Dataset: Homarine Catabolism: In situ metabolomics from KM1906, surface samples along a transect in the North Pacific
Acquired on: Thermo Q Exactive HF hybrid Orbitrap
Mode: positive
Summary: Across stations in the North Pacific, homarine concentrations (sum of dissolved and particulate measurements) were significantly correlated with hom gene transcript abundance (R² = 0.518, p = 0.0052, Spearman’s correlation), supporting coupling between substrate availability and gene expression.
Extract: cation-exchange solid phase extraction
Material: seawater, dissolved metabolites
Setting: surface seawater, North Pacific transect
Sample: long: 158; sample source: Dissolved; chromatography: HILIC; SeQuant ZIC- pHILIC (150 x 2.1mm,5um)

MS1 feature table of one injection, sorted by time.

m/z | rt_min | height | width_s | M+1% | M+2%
124.097 | 2.66 | 3.9e4 | 21 | - | -
153.127 | 2.66 | 2.0e4 | 13 | - | -
171.186 | 2.68 | 1.6e4 | 5 | - | -
208.935 | 2.70 | 1.7e4 | 21 | - | -
709.515 | 2.70 | 1.7e4 | 19 | - | -
227.505 | 2.70 | 1.7e4 | 8 | - | -
139.058 | 2.70 | 1.6e4 | 22 | - | -
475.298 | 2.71 | 1.6e4 | 22 | - | -
112.112 | 2.71 | 1.5e4 | 7 | - | -
175.050 | 2.73 | 1.8e4 | 23 | - | -
313.177 | 2.74 | 3.6e4 | 40 | - | -
189.148 | 2.76 | 1.7e4 | 9 | - | -
396.916 | 2.79 | 4.6e4 | 43 | - | -
159.030 | 2.81 | 2.3e4 | 190 | - | -
216.123 | 2.81 | 1.6e4 | 13 | - | -
139.112 | 2.82 | 1.8e4 | 76 | - | -
428.275 | 2.84 | 1.6e4 | 27 | - | -
663.454 | 2.84 | 1.6e4 | 8 | - | -
111.067 | 2.85 | 3.8e4 | 8 | - | -
399.891 | 2.85 | 2.4e4 | 69 | - | -
137.035 | 2.85 | 2.4e4 | 22 | - | -
263.041 | 2.85 | 2.1e4 | 55 | - | -
71.050 | 2.85 | 2.1e4 | 18 | - | -
227.506 | 2.85 | 2.0e4 | 16 | - | -
264.160 | 2.85 | 1.8e4 | 14 | - | -
438.379 | 2.85 | 1.6e4 | 32 | - | -
69.045 | 2.87 | 6.8e4 | 11 | - | -
84.056 | 2.87 | 5.3e4 | 11 | - | -
96.056 | 2.87 | 4.6e4 | 15 | - | -
107.061 | 2.87 | 4.6e4 | 7 | - | -
106.066 | 2.87 | 3.0e4 | 18 | - | -
84.081 | 2.87 | 2.8e4 | 39 | - | -
144.081 | 2.87 | 2.8e4 | 14 | - | -
155.045 | 2.87 | 2.5e4 | 25 | - | -
126.128 | 2.87 | 2.1e4 | 37 | - | -
131.090 | 2.87 | 1.9e4 | 13 | - | -
148.039 | 2.87 | 1.7e4 | 17 | - | -
108.045 | 2.87 | 1.7e4 | 20 | - | -
150.128 | 2.87 | 1.7e4 | 39 | - | -
73.040 | 2.87 | 1.5e4 | 22 | - | -
85.051 | 2.89 | 4.5e4 | 10 | - | -
208.191 | 2.89 | 2.0e4 | 14 | - | -
153.057 | 2.89 | 1.7e4 | 21 | - | -
382.130 | 2.90 | 2.2e4 | 69 | - | -
105.070 | 2.90 | 2.1e4 | 9 | - | -
709.515 | 2.90 | 2.1e4 | 47 | - | -
191.013 | 2.90 | 1.9e4 | 13 | - | -
179.064 | 2.90 | 1.9e4 | 36 | - | -
166.144 | 2.90 | 1.9e4 | 29 | - | -
302.305 | 2.90 | 1.7e4 | 62 | - | -
318.300 | 2.90 | 1.7e4 | 20 | - | -
112.112 | 2.90 | 1.6e4 | 6 | - | -
136.062 | 2.90 | 1.5e4 | 9 | - | -
216.066 | 2.92 | 8.2e4 | 29 | - | -
126.066 | 2.92 | 2.5e4 | 110 | - | -
120.081 | 2.92 | 2.2e4 | 12 | - | -
72.045 | 2.92 | 1.8e4 | 24 | - | -
305.107 | 2.92 | 1.8e4 | 12 | - | -
158.096 | 2.92 | 1.8e4 | 42 | - | -
121.059 | 2.92 | 1.8e4 | 9 | - | -
111.056 | 2.93 | 5.6e4 | 43 | - | -
101.071 | 2.93 | 3.3e4 | 122 | - | -
126.055 | 2.93 | 2.0e4 | 24 | - | -
104.037 | 2.93 | 1.7e4 | 17 | - | -
113.046 | 2.93 | 1.6e4 | 9 | - | -
183.030 | 2.93 | 1.6e4 | 21 | - | -
131.075 | 2.95 | 8.5e4 | 23 | - | -
233.186 | 2.95 | 2.4e4 | 52 | - | -
521.359 | 2.95 | 2.3e4 | 64 | - | -
361.253 | 2.95 | 1.8e4 | 8 | - | -
205.061 | 2.95 | 1.7e4 | 14 | - | -
139.075 | 2.95 | 1.7e4 | 15 | - | -
389.089 | 2.95 | 1.6e4 | 9 | - | -
251.223 | 2.95 | 1.6e4 | 40 | - | -
474.894 | 2.97 | 4.0e4 | 163 | - | -
70.041 | 2.97 | 1.9e4 | 16 | - | -
322.910 | 2.98 | 2.4e4 | 109 | - | -
219.047 | 2.98 | 2.4e4 | 22 | - | -
124.112 | 3.00 | 2.3e4 | 88 | - | -
202.144 | 3.00 | 1.7e4 | 23 | - | -
147.077 | 3.00 | 1.7e4 | 13 | - | -
168.102 | 3.00 | 1.6e4 | 8 | - | -
382.877 | 3.01 | 2.4e4 | 94 | - | -
198.113 | 3.01 | 1.8e4 | 27 | - | -
140.082 | 3.01 | 1.7e4 | 17 | - | -
203.139 | 3.03 | 3.1e4 | 54 | - | -
113.060 | 3.03 | 1.8e4 | 37 | - | -
104.037 | 3.03 | 1.7e4 | 30 | - | -
469.939 | 3.03 | 1.7e4 | 8 | - | -
161.071 | 3.03 | 1.6e4 | 6 | - | -
148.097 | 3.03 | 1.6e4 | 11 | - | -
349.005 | 3.03 | 1.6e4 | 6 | - | -
243.207 | 3.04 | 2.1e4 | 76 | - | -
209.013 | 3.04 | 1.7e4 | 11 | - | -
126.075 | 3.04 | 1.7e4 | 9 | - | -
104.107 | 3.04 | 1.7e4 | 53 | - | -
216.095 | 3.06 | 3.3e4 | 27 | - | -
67.030 | 3.06 | 1.6e4 | 14 | - | -
189.149 | 3.06 | 1.6e4 | 41 | - | -
181.014 | 3.07 | 2.0e4 | 34 | - | -
